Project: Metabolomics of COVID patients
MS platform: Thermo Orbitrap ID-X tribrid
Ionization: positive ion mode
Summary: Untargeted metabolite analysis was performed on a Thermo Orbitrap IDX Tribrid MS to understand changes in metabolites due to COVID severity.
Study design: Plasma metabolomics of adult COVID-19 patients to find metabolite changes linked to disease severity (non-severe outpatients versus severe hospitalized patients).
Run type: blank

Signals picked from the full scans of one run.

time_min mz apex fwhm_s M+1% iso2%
11.64 116.9861 1.7e7 2 - -
11.67 84.9599 2.5e7 3 - -
11.69 84.9600 2.4e7 2 - -
11.76 84.9599 2.2e7 4 - -
11.81 116.9861 1.4e7 3 - -
11.81 133.0347 6.0e6 13 - -
11.82 84.9599 2.1e7 2 - -
11.84 84.9600 2.1e7 2 - -
11.84 116.9862 1.5e7 2 - -
11.84 101.0087 9.0e6 2 - -
11.84 134.9589 6.4e6 3 - -
11.88 84.9599 2.2e7 6 - -
11.92 101.0085 9.5e6 8 - -
11.92 133.0347 6.0e6 8 - -
11.96 84.9600 2.0e7 2 - -
11.96 116.9862 1.4e7 2 - -
12.00 84.9599 2.0e7 3 - -
12.02 84.9599 2.0e7 2 - -
12.04 101.0085 9.4e6 2 - -
12.07 116.9860 1.5e7 10 - -
12.10 133.0347 6.5e6 13 - -
12.11 84.9599 2.2e7 6 - -
12.12 84.9600 2.1e7 2 - -
12.12 116.9862 1.4e7 2 - -
12.15 116.9860 1.4e7 3 - -
12.15 101.0086 9.2e6 2 - -
12.16 84.9599 2.2e7 3 - -
12.16 116.9860 1.6e7 2 - -
12.16 101.0085 1.0e7 2 - -
12.18 84.9601 2.2e7 2 - -
12.18 116.9862 1.5e7 2 - -
12.18 101.0087 9.5e6 2 - -
12.18 87.0808 5.9e6 3 - -
12.19 338.3419 7.6e6 5 18 3
12.20 84.9599 2.3e7 2 - -
12.23 84.9600 2.2e7 3 - -
12.24 134.9587 5.8e6 1 - -
12.25 84.9599 2.5e7 3 - -
12.27 134.9588 5.8e6 7 - -
12.30 84.9599 2.7e7 4 - -
